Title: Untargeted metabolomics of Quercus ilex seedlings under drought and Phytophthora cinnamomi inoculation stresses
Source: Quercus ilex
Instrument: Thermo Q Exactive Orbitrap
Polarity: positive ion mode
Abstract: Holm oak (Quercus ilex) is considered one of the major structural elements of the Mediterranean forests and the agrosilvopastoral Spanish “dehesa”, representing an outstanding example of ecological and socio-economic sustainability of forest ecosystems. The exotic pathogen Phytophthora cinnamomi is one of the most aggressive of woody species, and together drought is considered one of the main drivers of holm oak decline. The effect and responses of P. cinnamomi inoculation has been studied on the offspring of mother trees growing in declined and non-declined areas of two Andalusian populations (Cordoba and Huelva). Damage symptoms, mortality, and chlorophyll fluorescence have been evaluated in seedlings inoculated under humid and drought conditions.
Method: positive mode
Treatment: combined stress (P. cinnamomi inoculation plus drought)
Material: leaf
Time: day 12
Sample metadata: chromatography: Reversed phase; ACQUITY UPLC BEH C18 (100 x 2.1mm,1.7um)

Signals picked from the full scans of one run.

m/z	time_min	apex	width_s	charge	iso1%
139.039	3.10	3.6e6	10	1	9
427.102	3.10	2.4e6	7	1	24
577.134	3.10	2.0e6	8	1	55
127.112	3.10	1.8e6	5	-	-
151.039	3.10	1.7e6	8	-	-
457.074	3.10	1.2e6	7	1	26
271.060	3.10	1.1e6	7	-	-
185.114	3.10	1.0e6	5	-	-
452.118	3.11	2.0e6	6	1	24
539.187	3.11	9.8e5	7	-	-
229.107	3.13	2.8e6	6	1	12
209.089	3.13	1.4e6	6	-	-
867.212	3.14	3.1e6	7	1	49
283.045	3.14	1.1e6	6	-	-
783.239	3.14	1.1e6	3	-	-
146.060	3.15	4.3e6	4	-	-
272.197	3.15	4.0e6	5	1	15
367.150	3.15	3.1e6	6	1	21
465.102	3.15	1.1e6	7	1	24
159.091	3.17	3.2e6	4	1	11
589.202	3.17	2.7e6	3	1	36
144.081	3.17	2.3e6	4	-	-
132.081	3.17	2.2e6	4	-	-
118.065	3.17	2.1e6	4	-	-
239.095	3.17	1.3e6	7	-	-
206.094	3.17	1.1e6	4	-	-
129.054	3.18	4.2e6	51	-	-
231.170	3.18	2.4e6	5	1	11
337.091	3.18	2.4e6	5	1	15
141.054	3.18	2.3e6	4	-	-
275.091	3.18	1.1e6	5	-	-
253.152	3.18	9.5e5	5	-	-
385.112	3.19	4.6e6	5	1	17
407.094	3.19	4.5e6	5	1	21
196.003	3.19	3.9e6	87	-	-
402.139	3.19	3.6e6	5	1	19
430.170	3.19	1.8e6	6	1	22
453.139	3.19	9.1e5	6	1	30
226.191	3.21	1.5e6	5	-	-
245.149	3.21	1.2e6	4	-	-
243.086	3.22	1.2e6	7	-	-
883.207	3.22	1.1e6	7	1	52
102.091	3.24	6.1e6	4	1	7
410.090	3.24	1.2e6	5	-	-
374.144	3.24	1.0e6	4	1	20
283.081	3.24	9.9e5	5	-	-
192.065	3.25	7.8e6	4	-	-
321.100	3.26	4.8e6	5	1	15
156.102	3.26	3.0e6	4	1	10
373.183	3.26	1.3e6	5	-	-
245.186	3.26	9.6e5	5	-	-
601.131	3.28	6.7e6	5	1	35
577.133	3.28	2.4e6	6	1	61
245.044	3.28	1.4e6	6	-	-
123.043	3.28	1.3e6	17	-	-
469.131	3.28	9.7e5	4	-	-
135.117	3.29	6.8e6	4	1	9
211.130	3.29	3.1e6	3	-	-
206.175	3.29	2.7e6	4	1	10
539.187	3.29	1.8e6	7	1	27
188.164	3.29	1.6e6	4	-	-
181.086	3.29	1.5e6	5	-	-
435.139	3.29	1.4e6	4	1	27
234.206	3.29	1.4e6	4	-	-
239.094	3.29	1.3e6	4	-	-
107.085	3.29	1.2e6	5	-	-
171.138	3.29	1.0e6	4	-	-
465.157	3.30	1.4e6	5	1	23
709.176	3.30	9.2e5	6	1	39
276.108	3.32	2.3e6	5	1	13
298.089	3.32	2.0e6	5	1	13
247.060	3.32	1.8e6	5	1	15
157.083	3.33	4.5e6	4	-	-
135.101	3.33	1.8e6	4	-	-
384.186	3.33	1.0e6	4	-	-
377.141	3.33	9.7e5	6	-	-
361.110	3.35	7.2e6	4	1	14
185.078	3.35	5.1e6	4	1	9
356.155	3.35	1.9e6	4	-	-
161.107	3.36	4.2e6	3	1	11
889.194	3.36	1.0e6	4	1	51
374.144	3.37	2.5e6	4	-	-
251.089	3.39	8.1e6	4	1	12
127.112	3.39	2.4e6	3	-	-
211.096	3.39	1.9e6	4	-	-
229.107	3.39	1.8e6	4	-	-
185.114	3.39	1.5e6	3	-	-
333.115	3.39	1.3e6	4	-	-
224.091	3.39	1.1e6	4	-	-
429.209	3.39	1.1e6	8	1	22
367.149	3.39	9.5e5	4	1	17
137.060	3.40	3.2e6	5	1	8
227.164	3.40	1.1e6	5	-	-
305.065	3.40	9.9e5	6	-	-
243.086	3.42	6.6e6	4	1	12
311.160	3.42	3.6e6	6	1	17
265.068	3.42	2.8e6	4	-	-
391.102	3.42	2.2e6	4	1	20
167.070	3.42	1.8e6	4	-	-
307.168	3.43	2.8e6	4	1	15
539.186	3.43	1.4e6	8	1	29
212.055	3.43	9.4e5	4	-	-
149.012	3.44	4.0e6	30	1	3
377.141	3.44	3.6e6	4	1	15
134.996	3.44	2.8e6	67	-	-
209.153	3.44	1.2e6	13	1	15
722.173	3.44	9.8e5	6	2	90
727.186	3.44	9.3e5	4	1	33
495.168	3.46	7.5e6	4	1	19
136.073	3.46	3.9e6	3	-	-
83.085	3.46	2.1e6	4	-	-
437.107	3.46	1.9e6	9	1	22
373.183	3.46	1.3e6	5	1	14
421.167	3.46	1.1e6	8	1	21
473.186	3.46	1.1e6	3	-	-
374.144	3.47	2.4e6	4	1	19
593.128	3.47	2.0e6	4	1	37
427.121	3.47	2.0e6	4	-	-
421.112	3.47	1.4e6	3	-	-
146.060	3.47	1.1e6	3	-	-
324.105	3.49	6.4e6	6	1	15
867.212	3.49	6.4e6	5	1	50
402.154	3.49	1.5e6	3	1	33
115.075	3.49	1.5e6	6	-	-
725.170	3.49	1.5e6	4	1	39
211.057	3.49	1.5e6	4	-	-
140.070	3.49	1.0e6	6	-	-
281.099	3.50	4.7e6	4	-	-
307.168	3.50	2.8e6	3	-	-
347.181	3.50	1.9e6	4	-	-
200.091	3.50	1.3e6	3	-	-
102.091	3.50	1.2e6	4	-	-
121.065	3.51	3.7e6	5	1	8
221.078	3.51	1.2e6	4	-	-
375.038	3.51	1.2e6	6	-	-
359.130	3.51	1.2e6	7	-	-
258.170	3.53	6.3e6	3	1	14
273.075	3.53	6.1e6	4	1	11
674.222	3.53	4.0e6	4	1	30
72.770	3.53	3.1e6	4	-	-
455.098	3.53	2.7e6	4	2	50
235.094	3.53	2.3e6	3	-	-
385.146	3.53	2.1e6	4	-	-
634.075	3.53	2.0e6	4	1	28
391.011	3.53	1.9e6	5	1	20
175.119	3.53	1.9e6	4	-	-
581.165	3.53	1.8e6	3	-	-
503.191	3.53	1.8e6	3	-	-
317.102	3.53	1.4e6	7	-	-
600.139	3.53	1.3e6	4	-	-
427.101	3.53	1.3e6	4	-	-
429.117	3.53	1.2e6	3	-	-
336.143	3.53	1.2e6	4	-	-
135.044	3.53	1.1e6	6	-	-
603.146	3.53	1.1e6	4	-	-
107.049	3.53	1.1e6	6	-	-
347.130	3.53	1.1e6	4	-	-
152.047	3.53	1.0e6	186	-	-
391.157	3.53	1.0e6	6	-	-
419.152	3.53	9.9e5	3	-	-
327.026	3.53	9.7e5	4	-	-
165.054	3.54	8.4e6	5	1	11
153.054	3.54	6.8e6	5	1	11
354.117	3.54	3.0e6	3	-	-
119.049	3.54	2.5e6	5	-	-
151.039	3.54	1.8e6	6	-	-
599.114	3.54	1.5e6	3	-	-
207.065	3.54	1.2e6	6	-	-
320.113	3.54	1.1e6	4	-	-
195.101	3.54	9.8e5	5	-	-
228.086	3.54	9.8e5	3	-	-
361.089	3.55	6.4e6	4	1	17
206.045	3.55	5.1e6	4	1	10
384.165	3.55	3.8e6	4	1	19
629.186	3.55	2.9e6	3	1	25
156.102	3.55	2.6e6	4	-	-
132.958	3.55	1.9e6	270	-	-
169.122	3.55	1.6e6	5	-	-
212.128	3.55	1.1e6	3	-	-
408.050	3.55	1.1e6	6	-	-
250.200	3.55	9.2e5	4	-	-
227.125	3.57	4.6e6	4	1	14
318.155	3.57	2.1e6	3	-	-
187.133	3.57	1.7e6	4	-	-
141.091	3.57	1.3e6	5	-	-
173.985	3.57	1.2e6	125	-	-
159.101	3.57	9.6e5	3	-	-
181.083	3.57	9.5e5	3	-	-
179.070	3.58	6.1e6	4	1	11
331.102	3.58	4.7e6	4	-	-
137.060	3.58	3.8e6	7	1	11
113.059	3.58	1.8e6	5	-	-
261.131	3.58	1.7e6	8	-	-
460.202	3.58	1.6e6	3	-	-
185.117	3.58	1.3e6	4	-	-
303.122	3.58	1.1e6	4	-	-
475.157	3.58	1.0e6	4	-	-
239.148	3.58	1.0e6	8	-	-
443.175	3.58	1.0e6	3	-	-
470.201	3.58	9.9e5	4	-	-
211.096	3.60	1.6e6	4	-	-
203.128	3.60	1.5e6	4	-	-
154.086	3.60	1.1e6	3	-	-
595.144	3.60	9.9e5	4	1	36
321.100	3.61	4.1e6	4	-	-
243.120	3.61	1.2e6	4	-	-
415.121	3.61	9.6e5	4	-	-
395.144	3.62	4.4e6	3	1	19
507.168	3.62	3.9e6	3	1	20
163.075	3.62	3.1e6	4	1	11
131.049	3.62	1.9e6	4	-	-
172.977	3.62	1.5e6	72	-	-
311.160	3.62	1.2e6	3	-	-
449.141	3.62	1.1e6	4	-	-
391.138	3.62	1.0e6	4	-	-
361.110	3.64	3.4e6	3	1	13
213.076	3.64	2.8e6	4	-	-
227.091	3.64	1.3e6	4	-	-
356.155	3.64	1.1e6	3	-	-
548.176	3.65	2.6e6	3	1	26
223.094	3.65	1.2e6	5	-	-
302.123	3.65	1.1e6	4	-	-
133.065	3.67	9.1e5	6	-	-
563.154	3.68	8.4e6	4	1	33
581.165	3.68	3.9e6	4	1	32
325.125	3.68	2.7e6	3	-	-
435.147	3.68	1.6e6	5	1	19
285.133	3.68	1.1e6	3	-	-
193.086	3.68	1.1e6	6	-	-
521.162	3.68	1.0e6	7	1	27
153.127	3.69	4.3e6	4	1	10
258.170	3.69	3.0e6	4	-	-
135.117	3.69	3.0e6	4	-	-
235.094	3.69	1.9e6	4	-	-
107.085	3.69	1.7e6	4	-	-
211.130	3.69	1.3e6	4	-	-
427.157	3.69	1.1e6	3	-	-
357.286	3.71	4.1e6	3	1	20
442.149	3.71	3.4e6	3	1	25
189.052	3.71	1.5e6	3	-	-
315.071	3.71	1.4e6	8	1	17
207.063	3.72	2.6e6	4	-	-
371.167	3.72	9.5e5	5	-	-
168.073	3.72	9.3e5	4	-	-
389.141	3.73	1.5e6	3	-	-
302.123	3.73	1.1e6	3	-	-
227.125	3.75	2.7e6	4	-	-
209.114	3.75	2.7e6	3	-	-
151.112	3.75	2.6e6	5	1	12
429.209	3.75	2.3e6	3	-	-
133.101	3.75	2.1e6	3	-	-
305.065	3.75	1.9e6	6	1	16
232.190	3.75	1.9e6	3	-	-
169.122	3.75	1.7e6	7	-	-
186.149	3.75	1.4e6	3	-	-
204.159	3.75	1.3e6	3	-	-
187.133	3.75	1.1e6	6	-	-
595.144	3.76	4.9e6	3	1	34
169.049	3.76	2.4e6	18	1	10
207.101	3.76	2.0e6	4	-	-
265.143	3.76	1.6e6	3	-	-
165.091	3.76	1.6e6	5	-	-
185.117	3.76	1.3e6	4	-	-
265.104	3.76	1.2e6	3	-	-
347.131	3.78	9.2e6	3	1	16
259.165	3.78	3.3e6	3	-	-
345.154	3.78	2.7e6	5	1	15
342.175	3.78	2.4e6	3	-	-
385.146	3.78	2.2e6	4	-	-
375.107	3.78	1.9e6	5	1	18
311.052	3.78	1.0e6	3	-	-
227.091	3.79	6.2e6	4	1	10
420.150	3.79	4.7e6	4	-	-
243.170	3.79	2.7e6	7	1	13
265.152	3.79	2.0e6	7	1	12
413.141	3.79	1.0e6	4	-	-
244.154	3.80	5.9e6	3	-	-
209.081	3.80	5.5e6	4	1	11
425.105	3.80	4.4e6	4	-	-
134.996	3.80	3.0e6	16	-	-
107.049	3.80	3.0e6	4	-	-
385.112	3.80	2.6e6	4	-	-
519.204	3.80	2.5e6	4	1	26
507.168	3.80	1.3e6	3	-	-
497.222	3.80	1.2e6	4	-	-
137.060	3.82	5.8e6	2	1	10
281.148	3.82	4.7e6	6	1	15
267.156	3.82	4.0e6	4	1	14
294.179	3.82	3.6e6	3	-	-
154.086	3.82	3.3e6	4	-	-
162.055	3.82	3.2e6	3	-	-
272.197	3.82	2.9e6	3	-	-
262.201	3.82	2.7e6	4	-	-
191.143	3.82	2.3e6	4	-	-
373.183	3.82	1.8e6	4	-	-
227.164	3.82	1.5e6	4	-	-
883.207	3.82	1.5e6	6	1	49
290.232	3.82	1.2e6	4	-	-
441.136	3.82	1.1e6	7	1	28
212.031	3.82	1.0e6	3	-	-
423.128	3.82	1.0e6	3	-	-
144.044	3.82	1.0e6	3	-	-
349.091	3.82	9.9e5	3	-	-
326.121	3.83	4.8e6	4	1	14
304.121	3.83	4.5e6	3	1	15
303.122	3.83	2.7e6	3	-	-
123.044	3.83	2.1e6	5	-	-
601.131	3.83	1.2e6	3	-	-
273.112	3.83	1.1e6	3	-	-
593.128	3.83	1.0e6	6	1	29
285.112	3.83	9.4e5	3	-	-
479.173	3.85	9.6e6	4	1	20
485.128	3.85	2.9e6	3	-	-
502.155	3.85	2.6e6	2	-	-
421.112	3.85	1.8e6	3	-	-
457.191	3.85	1.5e6	3	-	-
238.071	3.85	1.3e6	3	-	-
254.186	3.85	1.1e6	3	-	-
267.084	3.85	9.4e5	4	-	-
391.157	3.86	3.3e6	4	1	16
521.162	3.86	1.5e6	5	1	24
345.115	3.86	1.4e6	3	-	-
315.071	3.86	1.2e6	5	-	-
217.097	3.86	1.1e6	3	-	-
179.034	3.87	4.2e6	3	-	-
205.122	3.87	2.6e6	3	-	-
443.152	3.87	2.5e6	3	-	-
213.112	3.87	1.4e6	3	-	-
223.133	3.87	1.1e6	4	-	-
489.194	3.89	3.8e6	3	1	21
463.157	3.89	2.2e6	3	-	-
229.141	3.89	1.4e6	4	-	-
379.102	3.89	1.2e6	5	-	-
183.065	3.89	9.9e5	4	-	-
467.212	3.89	9.2e5	3	-	-
199.057	3.90	7.3e6	3	-	-
167.070	3.90	5.8e6	4	1	10
251.089	3.90	4.6e6	3	-	-
229.107	3.90	4.6e6	3	-	-
211.096	3.90	3.8e6	3	-	-
131.070	3.90	1.6e6	3	-	-
509.183	3.90	1.3e6	3	-	-
441.100	3.90	1.3e6	3	-	-
243.120	3.90	1.1e6	3	-	-
438.102	3.91	2.0e6	3	-	-
271.117	3.91	1.9e6	3	-	-
293.099	3.91	1.3e6	3	-	-
455.152	3.91	1.2e6	3	-	-
391.138	3.91	9.8e5	3	-	-
107.085	3.93	9.4e6	4	1	8
171.138	3.93	5.0e6	4	1	9
267.156	3.93	2.8e6	5	1	13
203.128	3.93	2.3e6	4	-	-
234.206	3.93	1.5e6	3	-	-
367.168	3.93	1.2e6	3	-	-
167.143	3.93	1.0e6	4	-	-
449.154	3.93	9.7e5	3	-	-
385.110	3.93	9.2e5	3	-	-
867.212	3.94	7.2e6	5	1	51
222.076	3.94	5.0e6	4	-	-
185.117	3.94	4.8e6	4	1	12
406.110	3.94	4.7e6	3	1	18
225.109	3.94	4.2e6	5	1	10
227.125	3.94	3.7e6	3	-	-
317.102	3.94	3.4e6	5	1	16
493.167	3.94	2.5e6	3	1	22
248.185	3.94	1.7e6	5	-	-
187.133	3.94	1.5e6	3	-	-
191.143	3.94	1.5e6	7	1	14
515.173	3.94	1.3e6	5	1	27
491.173	3.94	1.2e6	3	-	-
432.165	3.94	1.1e6	3	-	-
333.133	3.94	9.8e5	3	-	-
373.183	3.95	3.5e6	3	1	19
505.225	3.95	3.0e6	5	1	27
156.102	3.95	2.2e6	3	-	-
357.152	3.95	1.4e6	3	-	-
179.034	3.97	4.2e6	3	-	-
227.164	3.97	2.2e6	4	1	17
181.049	3.97	1.2e6	5	-	-
163.039	3.97	1.1e6	5	-	-
429.209	3.98	9.6e6	3	1	22
315.071	3.98	6.1e6	4	1	14
151.112	3.98	3.5e6	7	1	12
93.070	3.98	3.0e6	5	-	-
441.136	3.98	2.5e6	4	-	-
133.101	3.98	2.5e6	3	-	-
153.018	3.98	2.2e6	5	-	-
288.217	3.98	1.8e6	3	-	-
260.185	3.98	1.8e6	3	-	-
123.117	3.98	1.7e6	9	-	-
95.085	3.98	1.6e6	4	-	-
139.112	3.98	1.5e6	7	-	-
169.049	3.98	1.4e6	7	-	-
225.148	3.98	1.4e6	4	-	-
385.146	3.98	1.3e6	4	-	-
171.029	3.98	1.2e6	4	-	-
204.159	3.98	1.1e6	3	-	-
469.131	4.00	2.2e6	3	-	-
131.070	4.01	6.9e6	3	-	-
